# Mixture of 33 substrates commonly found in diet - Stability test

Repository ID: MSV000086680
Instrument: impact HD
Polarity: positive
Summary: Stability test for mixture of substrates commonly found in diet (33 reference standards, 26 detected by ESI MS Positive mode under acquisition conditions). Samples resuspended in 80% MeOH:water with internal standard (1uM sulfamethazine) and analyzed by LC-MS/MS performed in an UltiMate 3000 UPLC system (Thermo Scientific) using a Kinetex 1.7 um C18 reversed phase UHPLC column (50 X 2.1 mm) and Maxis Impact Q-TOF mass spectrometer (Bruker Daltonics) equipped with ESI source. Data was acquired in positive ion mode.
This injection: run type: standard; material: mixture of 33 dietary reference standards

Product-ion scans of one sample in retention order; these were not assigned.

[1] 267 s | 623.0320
* (289.9460 5)
* (331.9553 11)
* (351.9599 7)
* (353.9579 4)
* (373.9659 4)
* (393.9711 17)
* (413.9786 10)
* (415.9729 11)
* (455.9890 14)
* (457.9842 6)
* (475.9950 19)
* (477.9906 32)
* (540.0065 86)
* (541.0092 11)
* (558.0168 32)
* (559.0194 4)
* (623.0317 100)

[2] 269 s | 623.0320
* (289.9452 5)
* (291.9405 4)
* (331.9536 6)
* (351.9586 7)
* (353.9568 4)
* (393.9710 17)
* (413.9783 10)
* (415.9721 14)
* (455.9877 15)
* (457.9837 4)
* (475.9931 17)
* (477.9892 32)
* (540.0056 82)
* (541.0089 9)
* (558.0165 33)
* (623.0320 100)

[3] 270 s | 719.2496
* (145.0300 12)
* (147.0432 10)
* (177.0563 100)
* (257.0792 4)
* (345.1170 5)
* (381.1449 9)
* (391.1160 6)
* (437.1958 20)
* (583.1758 4)
* (584.1660 13)
* (585.1688 10)
* (644.0105 9)

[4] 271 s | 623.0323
* (287.9474 3)
* (289.9438 5)
* (291.9416 4)
* (331.9539 8)
* (351.9614 5)
* (353.9557 4)
* (393.9713 16)
* (413.9781 10)
* (415.9741 11)
* (455.9870 13)
* (457.9851 5)
* (475.9940 15)
* (477.9907 29)
* (478.9872 3)
* (540.0066 71)
* (541.0121 8)
* (558.0167 26)
* (623.0330 100)

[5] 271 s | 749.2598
* (145.0302 8)
* (177.0559 60)
* (178.0594 6)
* (231.0665 3)
* (257.0795 6)
* (285.1164 2)
* (336.1213 9)
* (337.1295 2)
* (337.2341 5)
* (369.1356 3)
* (381.1313 4)
* (437.1952 100)
* (438.1990 20)
* (660.7759 2)

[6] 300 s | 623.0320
* (289.9438 7)
* (331.9541 10)
* (351.9624 8)
* (353.9569 4)
* (373.9661 5)
* (393.9713 19)
* (395.9673 6)
* (413.9771 12)
* (415.9748 12)
* (455.9884 18)
* (457.9835 7)
* (475.9933 20)
* (477.9899 36)
* (478.9883 4)
* (540.0062 95)
* (541.0096 9)
* (558.0162 32)
* (623.0319 100)

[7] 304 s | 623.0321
* (289.9438 7)
* (291.9388 4)
* (331.9554 7)
* (333.9524 4)
* (351.9613 8)
* (353.9563 5)
* (393.9713 16)
* (413.9773 13)
* (415.9720 14)
* (455.9880 16)
* (457.9840 6)
* (475.9932 17)
* (477.9902 35)
* (478.9892 5)
* (540.0062 83)
* (541.0076 10)
* (558.0172 34)
* (623.0319 100)

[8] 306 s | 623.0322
* (125.9919 4)
* (289.9427 6)
* (291.9371 4)
* (331.9555 11)
* (351.9614 8)
* (393.9723 18)
* (413.9752 11)
* (415.9731 12)
* (455.9883 17)
* (457.9828 4)
* (475.9937 19)
* (477.9895 28)
* (540.0067 90)
* (541.0090 9)
* (558.0172 30)
* (623.0323 100)

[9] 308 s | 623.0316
* (289.9450 4)
* (291.9405 5)
* (331.9549 10)
* (351.9622 9)
* (353.9565 5)
* (373.9628 4)
* (393.9710 19)
* (395.9661 5)
* (413.9782 15)
* (415.9736 14)
* (455.9875 16)
* (457.9847 6)
* (475.9939 23)
* (477.9895 34)
* (540.0055 91)
* (541.0084 10)
* (558.0157 38)
* (623.0309 100)

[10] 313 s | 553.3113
* (107.9687 6)
* (156.9522 5)
* (251.0456 19)
* (307.1130 49)
* (308.1089 7)
* (325.1216 5)
* (353.9639 4)
* (363.1736 100)
* (364.1736 17)
* (365.1764 5)
* (385.1783 9)
* (419.2361 18)
* (420.2473 5)
* (475.3047 7)

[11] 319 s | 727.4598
* (107.9689 1)
* (173.0279 1)
* (277.9224 1)
* (337.1059 5)
* (391.1851 1)
* (413.2672 1)
* (622.0292 1)
* (727.4606 100)

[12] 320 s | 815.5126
* (107.9661 2)
* (413.2680 2)
* (727.4589 2)
* (728.4695 3)
* (815.5134 100)

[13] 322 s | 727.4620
* (337.1068 7)
* (338.1140 1)
* (727.4606 100)

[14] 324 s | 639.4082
* (107.9660 5)
* (189.0157 1)
* (295.1228 2)
* (639.4086 100)

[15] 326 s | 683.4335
* (107.9669 4)
* (156.9451 3)
* (622.0280 51)
* (623.0272 5)
* (663.4634 3)
* (683.4330 100)

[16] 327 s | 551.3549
* (107.9689 7)
* (251.0481 3)
* (307.1082 3)
* (363.1716 11)
* (419.2328 5)
* (551.3556 100)

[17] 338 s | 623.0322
* (289.9446 5)
* (331.9538 8)
* (333.9513 4)
* (351.9603 5)
* (353.9563 4)
* (373.9637 3)
* (393.9719 17)
* (413.9767 14)
* (415.9704 12)
* (455.9874 15)
* (457.9832 4)
* (475.9938 18)
* (477.9900 30)
* (540.0056 77)
* (541.0093 9)
* (558.0174 28)
* (623.0323 100)

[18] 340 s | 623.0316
* (287.9484 4)
* (289.9440 5)
* (291.9391 4)
* (331.9547 8)
* (351.9606 9)
* (353.9563 4)
* (393.9716 16)
* (413.9772 9)
* (415.9725 11)
* (455.9875 16)
* (457.9813 5)
* (475.9937 18)
* (477.9901 31)
* (540.0065 84)
* (541.0072 10)
* (558.0164 28)
* (559.0187 4)
* (623.0323 100)

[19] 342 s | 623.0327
* (289.9456 4)
* (331.9556 7)
* (351.9627 7)
* (353.9578 4)
* (393.9719 15)
* (413.9781 11)
* (415.9728 13)
* (455.9863 17)
* (457.9816 5)
* (475.9937 18)
* (477.9902 33)
* (540.0067 82)
* (541.0092 9)
* (558.0173 33)
* (623.0320 100)

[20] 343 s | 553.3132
* (251.0488 17)
* (252.0495 2)
* (307.1108 58)
* (308.1132 8)
* (363.1727 100)
* (364.1779 22)
* (365.1725 3)
* (381.1868 2)
* (419.2359 25)
* (420.2384 5)
* (475.3015 5)

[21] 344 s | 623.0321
* (289.9444 5)
* (331.9548 9)
* (351.9611 6)
* (353.9587 5)
* (393.9724 18)
* (413.9791 14)
* (415.9726 12)
* (455.9875 16)
* (457.9865 7)
* (475.9946 17)
* (477.9903 34)
* (540.0065 90)
* (541.0092 10)
* (558.0165 31)
* (559.0195 5)
* (623.0334 100)

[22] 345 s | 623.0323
* (287.9477 4)
* (289.9445 6)
* (290.9283 4)
* (331.9559 10)
* (351.9606 7)
* (353.9563 5)
* (393.9705 15)
* (413.9776 13)
* (415.9726 13)
* (455.9871 16)
* (457.9830 6)
* (475.9930 18)
* (477.9892 36)
* (540.0063 86)
* (541.0095 11)
* (558.0165 30)
* (559.0175 4)
* (623.0329 100)

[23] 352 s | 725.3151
* (145.0290 6)
* (177.0544 25)
* (178.0615 4)
* (219.0667 100)
* (220.0694 10)
* (283.0999 3)
* (312.1744 3)
* (327.1213 5)
* (337.1049 8)
* (343.1340 2)
* (507.2549 3)
* (685.4335 3)

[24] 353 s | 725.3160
* (175.0776 5)
* (177.0559 30)
* (178.0564 2)
* (187.0405 3)
* (219.0666 100)
* (220.0680 13)
* (221.0758 3)
* (259.0981 3)
* (283.0972 5)
* (312.1715 3)
* (313.0526 3)
* (327.1214 5)
* (337.1057 5)

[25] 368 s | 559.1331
* (107.9687 6)
* (223.0667 8)
* (225.0628 6)
* (226.0593 4)
* (227.0446 5)
* (287.0125 5)
* (299.0639 7)
* (300.0591 4)
* (301.0616 7)
* (355.0677 7)
* (357.0714 15)
* (358.0832 4)
* (359.0642 7)
* (519.2714 5)
* (559.1315 100)

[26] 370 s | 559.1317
* (223.0659 10)
* (225.0617 4)
* (227.0439 6)
* (283.0443 3)
* (285.0112 5)
* (287.0105 5)
* (299.0627 6)
* (300.0617 3)
* (301.0592 9)
* (302.0594 2)
* (355.0757 5)
* (356.0713 3)
* (357.0725 14)
* (358.0701 6)
* (359.0726 3)
* (365.1891 2)
* (373.1008 4)
* (559.1315 100)

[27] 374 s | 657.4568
* (267.1558 8)
* (519.2559 5)
* (657.4551 100)

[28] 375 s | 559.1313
* (187.9913 5)
* (225.0605 12)
* (285.0098 6)
* (301.0613 9)
* (357.0634 7)
* (559.1279 100)

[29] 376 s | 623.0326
* (289.9427 4)
* (331.9546 8)
* (351.9618 6)
* (353.9594 5)
* (393.9707 15)
* (413.9778 10)
* (415.9729 12)
* (455.9887 15)
* (457.9833 5)
* (475.9945 18)
* (477.9908 31)
* (478.9881 4)
* (540.0062 86)
* (541.0095 10)
* (558.0182 25)
* (623.0320 100)

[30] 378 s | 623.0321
* (289.9415 5)
* (291.9404 4)
* (331.9542 8)
* (351.9613 7)
* (353.9563 5)
* (393.9705 14)
* (413.9777 10)
* (415.9738 10)
* (455.9872 14)
* (457.9836 4)
* (475.9939 18)
* (477.9894 30)
* (540.0056 81)
* (541.0090 7)
* (558.0168 30)
* (623.0330 100)
